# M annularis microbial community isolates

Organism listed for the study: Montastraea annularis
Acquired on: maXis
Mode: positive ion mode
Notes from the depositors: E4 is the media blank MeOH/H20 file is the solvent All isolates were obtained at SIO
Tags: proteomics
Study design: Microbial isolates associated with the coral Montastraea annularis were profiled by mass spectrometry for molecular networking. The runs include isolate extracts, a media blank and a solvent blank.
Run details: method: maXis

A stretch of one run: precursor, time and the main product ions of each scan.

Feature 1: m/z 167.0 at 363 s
m/z 108.0=36%  112.0=37%  120.0=27%  124.1=40%  125.0=45%  126.0=100%  132.5=47%  134.0=46%  135.0=42%  136.0=10%  141.5=34%  148.0=13%  150.9=32%  164.0=50%.

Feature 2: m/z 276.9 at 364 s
m/z 135.9=25%  162.9=18%  194.9=17%  198.1=17%  198.9=47%  199.0=21%  200.0=17%  213.9=17%  216.9=58%  222.9=17%  225.9=18%  226.7=19%  233.5=20%  234.9=100%  235.9=44%  236.9=19%  237.9=16%  253.0=36%  258.0=24%  261.9=17%  274.9=17%  277.1=19%.

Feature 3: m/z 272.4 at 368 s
m/z 103.1=55%  160.8=47%  202.9=56%  219.9=57%  224.4=56%  224.5=46%  230.9=46%  231.4=51%  232.9=53%  235.0=100%  244.9=62%  248.4=64%  250.1=57%  252.9=49%  253.0=75%  253.1=52%  253.9=59%  255.4=49%  256.9=57%  258.9=70%  261.9=48%  269.9=59%.

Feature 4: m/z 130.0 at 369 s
m/z 99.0=100%  112.0=63%  116.0=98%  116.9=95%  127.0=83%  130.0=85%  130.2=97%.

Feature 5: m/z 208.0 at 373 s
m/z 102.2=39%  105.0=38%  125.9=39%  126.1=46%  141.0=44%  149.1=37%  156.9=61%  157.9=43%  162.0=43%  164.1=37%  165.0=34%  167.0=42%  173.1=43%  176.0=81%  181.0=41%  185.0=100%  185.5=48%  190.9=50%  193.0=42%  194.0=40%  194.5=37%  194.9=39%.

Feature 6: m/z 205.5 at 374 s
m/z 104.8=58%  123.0=39%  126.0=40%  127.9=51%  136.9=44%  139.0=36%  148.0=38%  163.9=42%  165.9=42%  166.7=40%  167.0=48%  167.0=40%  169.4=53%  171.0=40%  175.0=42%  175.0=49%  181.5=45%  181.6=59%  184.0=45%  184.9=37%  185.0=100%  205.2=42%.

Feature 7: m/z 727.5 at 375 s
m/z 161.4=3%  357.2=17%  428.9=33%  504.8=17%  519.8=18%  546.8=24%  553.8=9%  570.1=24%  577.7=24%  580.7=11%  594.4=33%  653.2=18%  664.7=17%  671.7=22%  682.0=24%  685.4=17%  688.3=10%  703.7=23%  707.0=13%  725.3=12%  727.3=18%  727.5=100%.

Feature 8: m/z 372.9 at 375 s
m/z 180.9=38%  199.1=30%  204.0=31%  231.9=30%  246.9=33%  269.3=29%  283.0=34%  289.9=32%  309.9=36%  318.9=36%  329.9=30%  329.9=36%  330.5=34%  335.5=38%  336.9=30%  339.4=32%  347.9=40%  352.9=28%  354.9=100%  357.4=38%  365.4=34%  371.2=30%.

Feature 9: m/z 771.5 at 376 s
m/z 108.0=20%  558.7=24%  582.2=17%  588.7=17%  596.7=13%  597.7=19%  605.8=15%  606.7=27%  611.7=27%  658.6=12%  659.7=20%  662.7=14%  673.2=15%  685.4=22%  686.9=26%  704.5=14%  708.7=14%  713.2=18%  719.8=15%  771.5=100%  771.5=20%  771.7=15%.

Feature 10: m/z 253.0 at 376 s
m/z 139.0=15%  140.6=15%  153.0=16%  164.1=20%  165.9=20%  174.9=21%  187.9=15%  189.1=17%  198.9=71%  200.9=15%  204.9=22%  216.9=50%  219.9=17%  221.9=21%  230.9=15%  231.9=17%  234.9=100%  236.0=19%  236.9=15%  239.9=15%  242.9=15%  253.0=37%.

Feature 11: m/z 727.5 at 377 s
m/z 358.2=18%  394.9=26%  458.8=23%  484.8=23%  488.8=30%  528.3=31%  529.3=28%  540.8=25%  542.8=25%  557.2=19%  563.1=19%  590.8=19%  597.4=35%  611.2=42%  618.7=19%  630.7=19%  632.5=27%  637.7=20%  656.7=25%  675.2=27%  675.7=24%  727.5=100%.

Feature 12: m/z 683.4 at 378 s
m/z 156.1=28%  165.2=19%  199.1=18%  200.1=20%  235.1=16%  347.2=15%  478.5=19%  488.8=18%  529.8=19%  536.9=16%  541.1=26%  572.8=21%  577.8=19%  580.7=15%  582.7=20%  610.7=16%  625.4=16%  629.7=22%  652.7=19%  668.8=16%  683.4=100%  683.6=36%.

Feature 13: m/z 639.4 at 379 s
m/z 187.1=19%  199.1=31%  303.0=28%  335.9=26%  392.7=24%  392.8=31%  410.8=23%  446.9=21%  447.1=28%  517.3=21%  528.8=24%  544.9=20%  552.5=21%  558.9=23%  561.2=33%  570.1=27%  574.8=20%  577.2=19%  587.3=25%  597.5=24%  607.8=30%  639.4=100%.

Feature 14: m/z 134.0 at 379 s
m/z 116.0=42%  116.9=41%  121.1=44%  125.0=41%  134.0=100%  134.1=39%.

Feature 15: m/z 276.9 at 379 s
m/z 149.0=12%  153.0=11%  162.9=14%  171.0=15%  179.1=11%  181.0=25%  194.9=11%  198.9=36%  199.9=12%  201.0=13%  216.9=22%  230.9=13%  234.9=100%  235.2=12%  236.0=33%  237.0=16%  247.9=14%  253.0=19%  255.1=11%  258.0=15%  268.9=12%  273.4=12%.

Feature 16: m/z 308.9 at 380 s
m/z 214.4=55%  218.9=71%  231.1=54%  234.9=40%  250.9=40%  254.4=43%  255.9=61%  256.9=63%  268.9=46%  269.9=44%  270.9=40%  271.0=39%  274.9=100%  279.9=48%  286.9=48%  288.9=51%  289.1=42%  290.9=46%  293.1=46%  296.1=44%  299.9=62%  307.2=40%.

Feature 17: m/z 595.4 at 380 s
m/z 371.3=25%  372.9=21%  390.9=22%  401.2=21%  411.8=21%  452.8=19%  455.8=18%  479.1=22%  490.8=20%  493.1=18%  506.8=26%  509.8=18%  516.0=24%  532.8=26%  534.8=29%  546.3=17%  547.3=17%  550.5=17%  554.3=25%  581.5=28%  595.4=100%  595.5=21%.

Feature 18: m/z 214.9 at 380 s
m/z 114.7=52%  121.1=61%  133.9=63%  140.9=100%  157.0=61%  164.9=71%  165.9=56%  168.0=60%  173.9=68%  182.9=82%  191.1=61%  191.9=57%  194.0=62%  194.5=57%  195.0=59%  195.1=49%  196.0=57%  200.9=60%  201.4=53%  212.9=58%  213.1=52%  214.9=96%.

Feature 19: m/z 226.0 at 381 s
m/z 106.9=36%  116.9=41%  139.0=60%  157.0=39%  163.9=50%  167.0=61%  172.1=42%  173.5=37%  175.0=61%  183.4=42%  184.0=40%  185.0=100%  186.0=35%  187.0=41%  187.4=38%  190.1=39%  198.0=37%  201.9=38%  202.4=40%  203.5=45%  210.5=42%  220.9=45%.

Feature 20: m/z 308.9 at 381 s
m/z 228.9=48%  231.4=60%  234.9=46%  239.9=40%  246.4=50%  250.9=54%  260.9=100%  265.3=51%  269.9=47%  269.9=63%  271.1=50%  274.9=44%  282.4=40%  284.1=47%  284.4=52%  284.4=55%  284.9=58%  290.9=55%  291.1=43%  299.9=46%  306.9=97%  307.2=57%.

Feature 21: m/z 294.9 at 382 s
m/z 140.9=56%  148.9=46%  155.9=62%  194.1=47%  200.9=45%  211.9=45%  214.9=81%  228.3=49%  232.9=100%  233.0=47%  237.0=45%  243.9=53%  250.9=67%  252.9=57%  254.9=47%  255.4=46%  257.9=59%  258.0=53%  268.0=65%  271.9=65%  279.9=51%  295.1=46%.

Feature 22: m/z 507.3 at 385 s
m/z 186.1=38%  200.1=41%  348.8=46%  370.9=31%  381.4=31%  401.2=31%  411.8=30%  424.8=31%  428.9=38%  429.9=30%  431.9=30%  434.9=34%  442.8=30%  448.5=41%  448.8=30%  456.1=37%  460.1=46%  460.8=32%  462.8=51%  468.3=32%  503.3=34%  507.3=100%.

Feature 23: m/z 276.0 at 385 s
m/z 133.9=16%  153.0=27%  194.9=31%  198.9=30%  199.0=29%  215.7=17%  216.9=37%  217.0=25%  217.9=17%  218.0=17%  220.9=18%  223.9=16%  232.9=26%  235.0=100%  236.0=33%  250.9=16%  253.0=57%  253.9=21%  258.0=60%  259.0=17%  261.9=19%  274.3=17%.

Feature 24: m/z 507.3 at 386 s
m/z 307.2=12%  331.4=12%  336.9=11%  354.9=16%  376.9=16%  379.8=11%  380.8=13%  389.9=14%  402.8=16%  438.2=13%  440.8=14%  454.8=16%  454.9=18%  461.8=14%  464.8=12%  464.9=11%  474.8=12%  477.3=13%  487.8=15%  492.9=11%  498.5=14%  507.3=100%.

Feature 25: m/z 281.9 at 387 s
m/z 152.9=37%  191.9=54%  198.9=40%  202.1=52%  206.9=38%  213.2=38%  215.0=37%  218.4=46%  219.2=46%  230.9=46%  239.4=100%  241.1=40%  242.9=59%  249.9=46%  252.4=41%  252.9=88%  255.5=43%  258.0=54%  269.9=49%  270.4=64%  270.9=55%  278.8=44%.

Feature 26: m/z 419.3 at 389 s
m/z 116.8=29%  155.1=26%  279.8=28%  288.9=42%  295.9=30%  299.8=30%  305.3=40%  311.8=27%  331.0=27%  349.5=30%  350.9=35%  350.9=27%  356.9=36%  366.9=39%  370.9=28%  374.8=35%  397.0=35%  397.4=28%  399.9=33%  417.3=30%  417.7=38%  419.3=100%.

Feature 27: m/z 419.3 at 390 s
m/z 200.5=20%  222.9=21%  243.9=23%  270.9=19%  277.9=25%  282.9=28%  293.1=20%  301.9=20%  309.0=22%  336.9=19%  338.9=25%  342.9=25%  351.4=24%  353.8=21%  360.9=38%  373.5=23%  381.9=24%  398.9=25%  399.5=21%  419.2=48%  419.3=100%  419.3=29%.

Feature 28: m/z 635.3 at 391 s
m/z 171.0=52%  184.0=39%  192.9=42%  195.1=53%  223.0=43%  259.2=49%  300.8=71%  301.0=45%  373.2=41%  408.9=46%  418.8=49%  446.9=100%  457.3=45%  464.9=55%  491.8=43%  544.8=45%  574.5=47%  574.8=52%  578.4=47%  578.7=62%  580.9=43%  635.3=59%.

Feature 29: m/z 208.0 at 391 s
m/z 120.9=33%  126.0=47%  148.1=38%  148.9=33%  155.9=45%  156.0=38%  157.0=54%  162.5=46%  162.9=37%  167.0=33%  168.3=39%  176.0=35%  178.4=46%  179.9=45%  184.0=29%  185.0=100%  185.4=25%  186.0=46%  186.0=52%  186.1=33%  189.0=40%  194.9=39%.

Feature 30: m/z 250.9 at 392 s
m/z 167.0=26%  168.2=34%  170.1=35%  176.9=29%  182.9=26%  190.4=25%  194.9=26%  198.9=31%  200.9=30%  203.9=26%  209.9=29%  212.9=26%  213.7=31%  214.9=32%  216.9=34%  218.4=31%  221.1=29%  226.9=27%  229.7=35%  230.9=30%  234.9=100%  249.1=29%.

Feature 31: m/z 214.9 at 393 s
m/z 137.0=36%  149.0=38%  153.0=40%  157.0=44%  161.0=30%  164.9=100%  175.0=34%  180.0=43%  182.9=39%  183.2=45%  183.7=38%  185.0=40%  185.8=41%  186.9=45%  191.9=44%  191.9=49%  200.9=56%  210.0=38%  211.9=42%  212.9=35%  213.1=31%  214.9=41%.

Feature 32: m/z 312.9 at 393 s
m/z 215.9=51%  216.9=37%  232.9=39%  243.9=43%  258.9=63%  271.9=50%  276.9=100%  277.9=39%  278.5=36%  278.9=41%  282.4=67%  283.7=46%  286.9=42%  288.0=38%  288.9=37%  290.9=42%  292.9=41%  293.1=35%  294.9=87%  296.9=37%  312.9=38%  313.2=45%.

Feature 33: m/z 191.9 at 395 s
m/z 106.0=87%  115.9=68%  120.0=68%  122.0=72%  127.0=52%  134.0=40%  150.1=60%  151.5=28%  154.9=40%  160.0=65%  161.1=100%  163.0=68%  164.0=85%  164.0=70%  167.9=78%  173.5=48%  175.0=95%  176.5=40%  178.9=77%  181.2=37%  190.1=75%  192.2=82%.

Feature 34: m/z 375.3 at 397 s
m/z 285.9=21%  289.4=21%  290.9=16%  298.3=15%  302.4=25%  308.9=17%  316.2=18%  320.6=19%  325.0=17%  335.4=20%  335.4=19%  342.4=17%  344.4=21%  345.4=20%  347.9=16%  349.9=16%  351.9=17%  355.9=26%  362.1=15%  363.1=15%  373.2=15%  375.2=100%.

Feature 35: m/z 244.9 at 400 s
m/z 109.1=40%  131.1=35%  137.1=35%  164.1=46%  175.1=44%  190.9=48%  192.0=71%  201.1=42%  203.5=33%  204.1=42%  210.6=35%  215.1=49%  222.1=44%  226.0=33%  229.2=45%  230.9=100%  232.2=53%  235.9=50%  242.7=37%  243.0=42%  243.1=45%  245.0=32%.

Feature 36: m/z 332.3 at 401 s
m/z 141.0=33%  240.3=47%  245.4=34%  255.1=36%  259.9=39%  261.4=50%  276.9=42%  279.9=33%  289.9=38%  290.9=37%  291.4=31%  292.0=45%  293.4=38%  300.4=40%  304.4=36%  308.4=32%  308.9=39%  312.9=36%  313.9=31%  316.2=57%  317.9=36%  332.3=100%.

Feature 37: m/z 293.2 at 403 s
m/z 137.3=16%  162.9=16%  163.1=16%  167.0=19%  199.0=20%  217.9=16%  224.9=18%  233.9=22%  241.2=17%  243.9=19%  249.6=21%  260.9=21%  262.7=21%  267.9=33%  268.9=16%  270.9=19%  271.6=19%  274.9=21%  276.9=19%  279.4=20%  284.6=17%  293.2=100%.

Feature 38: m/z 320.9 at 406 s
m/z 198.5=40%  210.6=37%  218.9=36%  227.0=36%  234.4=56%  234.9=69%  270.4=39%  270.9=53%  271.0=100%  280.1=47%  280.9=47%  286.6=44%  290.9=38%  291.1=49%  291.9=51%  298.6=35%  298.9=34%  299.9=59%  300.9=40%  313.9=43%  314.2=37%  321.2=47%.

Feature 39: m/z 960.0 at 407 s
m/z 203.2=22%  644.7=22%  714.2=19%  738.7=32%  758.2=21%  770.7=33%  775.1=34%  783.6=22%  808.1=18%  824.7=25%  845.6=26%  862.6=24%  863.0=30%  875.8=21%  880.7=29%  887.2=28%  889.1=43%  891.1=32%  897.1=18%  904.1=32%  953.4=25%  960.0=100%.

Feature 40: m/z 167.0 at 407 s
m/z 118.8=18%  122.0=16%  126.0=100%  126.3=10%  126.5=6%  126.7=9%  135.0=20%  144.0=20%  145.0=25%  145.5=21%  146.1=22%  147.1=6%  155.1=17%  156.0=20%  165.1=19%  167.0=17%.

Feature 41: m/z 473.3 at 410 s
m/z 188.6=21%  253.9=18%  262.5=17%  274.9=15%  279.0=12%  296.2=15%  330.4=15%  352.9=14%  357.1=15%  366.4=17%  369.5=20%  390.8=13%  394.9=14%  415.2=14%  423.9=16%  428.2=22%  430.4=12%  434.6=16%  439.8=20%  444.8=17%  462.8=15%  473.3=100%.

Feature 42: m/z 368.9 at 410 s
m/z 160.0=50%  171.0=47%  203.5=45%  213.0=36%  249.9=42%  257.2=36%  278.5=41%  292.8=41%  306.9=36%  318.9=43%  322.9=40%  323.0=43%  325.9=37%  328.9=40%  329.9=100%  336.8=50%  336.9=53%  344.9=61%  346.8=37%  348.9=41%  361.4=40%  367.2=38%.

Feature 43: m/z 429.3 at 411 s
m/z 156.0=18%  169.0=22%  215.1=18%  261.9=20%  293.9=16%  297.2=42%  299.4=18%  309.9=17%  316.2=16%  332.8=19%  333.8=19%  334.9=16%  340.9=16%  365.0=16%  370.5=18%  371.5=19%  380.9=19%  387.3=18%  394.9=16%  402.8=18%  427.4=16%  429.3=100%.

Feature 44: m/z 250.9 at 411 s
m/z 157.0=43%  177.0=27%  191.9=53%  194.4=36%  196.4=38%  202.0=36%  203.0=31%  206.9=33%  208.5=38%  214.9=51%  216.9=100%  217.9=34%  218.1=33%  222.4=45%  226.9=30%  232.9=27%  234.5=34%  235.0=67%  236.0=30%  236.4=34%  238.0=30%  248.9=45%.

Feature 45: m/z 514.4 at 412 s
m/z 135.1=28%  200.1=35%  225.4=39%  236.2=100%  237.1=47%  372.9=40%  380.9=40%  383.8=29%  419.2=30%  420.6=41%  429.8=36%  429.9=40%  451.3=34%  454.9=29%  455.0=30%  457.8=44%  469.2=29%  472.8=29%  475.5=30%  496.4=44%  511.8=36%  514.4=57%.

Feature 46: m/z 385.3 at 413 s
m/z 163.4=11%  267.0=13%  271.4=17%  290.9=17%  307.9=17%  308.9=13%  310.7=17%  315.9=13%  318.9=12%  326.9=15%  328.9=15%  329.2=14%  331.2=12%  332.9=11%  345.4=13%  361.6=18%  364.9=18%  373.2=12%  382.9=13%  385.2=12%  385.3=100%  385.4=12%.

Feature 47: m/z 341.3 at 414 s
m/z 98.9=17%  119.0=27%  133.1=17%  152.6=25%  201.1=19%  231.9=25%  238.4=28%  280.9=16%  282.9=20%  284.2=21%  294.9=19%  297.2=16%  305.9=18%  306.9=46%  312.0=23%  314.5=21%  320.9=31%  326.9=18%  330.9=23%  339.2=18%  341.2=17%  341.3=100%.

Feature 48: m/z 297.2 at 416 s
m/z 140.9=52%  158.9=85%  162.0=36%  170.9=40%  186.9=36%  194.9=43%  200.9=44%  212.9=73%  214.9=66%  214.9=60%  216.9=52%  232.9=100%  241.0=52%  242.9=40%  245.6=40%  249.0=49%  250.9=43%  260.9=79%  270.4=45%  275.1=45%  276.9=47%  297.2=38%.

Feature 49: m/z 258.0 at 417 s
m/z 132.1=43%  139.1=33%  192.4=40%  198.9=38%  198.9=34%  205.6=32%  215.9=41%  216.9=100%  220.9=37%  226.4=43%  226.9=36%  230.9=50%  233.4=33%  234.9=66%  236.5=32%  236.9=34%  237.0=50%  238.4=42%  249.9=42%  250.9=38%  253.0=83%  255.1=34%.

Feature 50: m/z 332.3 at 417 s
m/z 168.3=30%  183.4=32%  240.3=31%  241.3=28%  260.9=38%  261.9=38%  279.9=33%  280.4=33%  282.9=36%  285.0=31%  291.9=38%  292.5=27%  297.9=37%  299.9=37%  300.9=48%  301.9=27%  307.1=27%  311.4=44%  311.9=42%  327.9=28%  332.2=31%  332.3=100%.

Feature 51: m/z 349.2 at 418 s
m/z 172.6=14%  236.9=18%  250.9=12%  280.8=12%  282.9=14%  298.4=13%  300.9=14%  302.9=17%  306.6=14%  311.9=16%  320.4=15%  320.5=17%  322.4=15%  324.4=13%  328.4=12%  330.9=12%  331.9=12%  333.9=12%  333.9=13%  338.9=17%  342.5=19%  349.2=100%.

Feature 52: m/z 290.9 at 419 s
m/z 188.9=47%  198.9=28%  198.9=23%  203.0=38%  206.9=28%  220.9=87%  224.9=43%  226.4=28%  234.4=35%  240.9=42%  249.9=49%  252.9=41%  258.0=57%  260.9=62%  263.0=38%  263.9=36%  264.4=37%  269.9=100%  282.1=45%  282.9=40%  289.2=47%  291.2=37%.

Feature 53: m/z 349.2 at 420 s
m/z 102.5=19%  139.1=18%  160.1=16%  231.2=16%  263.9=23%  283.4=19%  283.9=22%  298.9=17%  300.9=21%  301.9=17%  311.9=20%  315.9=18%  316.0=19%  316.6=18%  318.2=21%  320.9=18%  329.9=38%  330.4=21%  330.9=21%  338.9=18%  349.1=17%  349.2=100%.

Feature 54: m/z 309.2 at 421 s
m/z 143.9=32%  175.0=29%  212.0=28%  231.4=34%  237.1=29%  243.9=28%  245.9=32%  252.4=31%  257.9=35%  261.4=28%  270.9=37%  274.9=35%  278.4=31%  278.5=27%  281.4=30%  281.6=33%  286.9=41%  287.9=28%  290.9=36%  291.9=32%  309.2=100%  309.2=40%.

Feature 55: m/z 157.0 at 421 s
m/z 98.0=50%  98.5=38%  99.3=14%  107.0=100%  115.0=33%  116.0=36%  125.0=42%  125.0=29%  128.7=36%  130.0=8%  132.4=31%  132.5=33%  134.0=37%  135.0=39%  138.9=21%  140.9=35%  143.0=49%  143.5=44%  147.0=29%  153.0=22%.

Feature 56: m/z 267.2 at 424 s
m/z 109.1=45%  119.1=47%  194.9=48%  200.4=62%  200.9=59%  208.9=52%  212.9=47%  216.0=47%  221.9=59%  224.9=59%  230.9=90%  231.9=62%  232.9=47%  232.9=59%  237.4=51%  240.9=100%  253.9=59%  254.9=46%  262.4=51%  262.9=47%  264.7=46%  267.2=47%.

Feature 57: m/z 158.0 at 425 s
m/z 101.9=34%  104.7=40%  107.0=100%  117.0=36%  125.0=53%  125.0=47%  132.9=20%  134.0=96%  134.5=53%  134.9=33%  135.0=41%  135.0=35%  136.0=48%  140.0=58%  143.0=54%  144.0=31%  151.7=5%  153.0=34%.

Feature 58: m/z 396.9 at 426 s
m/z 145.2=48%  205.0=45%  279.4=58%  281.0=50%  301.9=54%  310.9=52%  318.9=49%  321.9=47%  327.9=83%  338.9=48%  349.9=44%  351.3=45%  354.9=46%  356.3=50%  357.9=52%  361.5=49%  364.9=58%  367.4=49%  374.9=46%  377.9=100%  378.9=49%  384.6=58%.

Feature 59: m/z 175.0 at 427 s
m/z 101.0=38%  107.0=40%  117.0=44%  125.0=52%  133.1=39%  134.9=56%  138.9=39%  139.0=44%  146.5=48%  151.0=40%  151.6=40%  154.0=46%  155.5=38%  157.0=65%  158.0=42%  163.0=52%  164.0=56%  165.0=44%  168.1=44%  171.0=52%  173.1=37%  175.0=100%.

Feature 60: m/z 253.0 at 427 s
m/z 107.5=33%  154.1=30%  158.9=62%  167.9=54%  177.9=50%  186.9=31%  193.3=31%  195.9=34%  196.9=44%  198.9=45%  199.9=31%  212.1=35%  212.9=89%  216.9=34%  217.9=28%  232.9=34%  234.9=100%  236.0=29%  237.0=27%  240.9=32%  250.9=35%  253.0=48%.
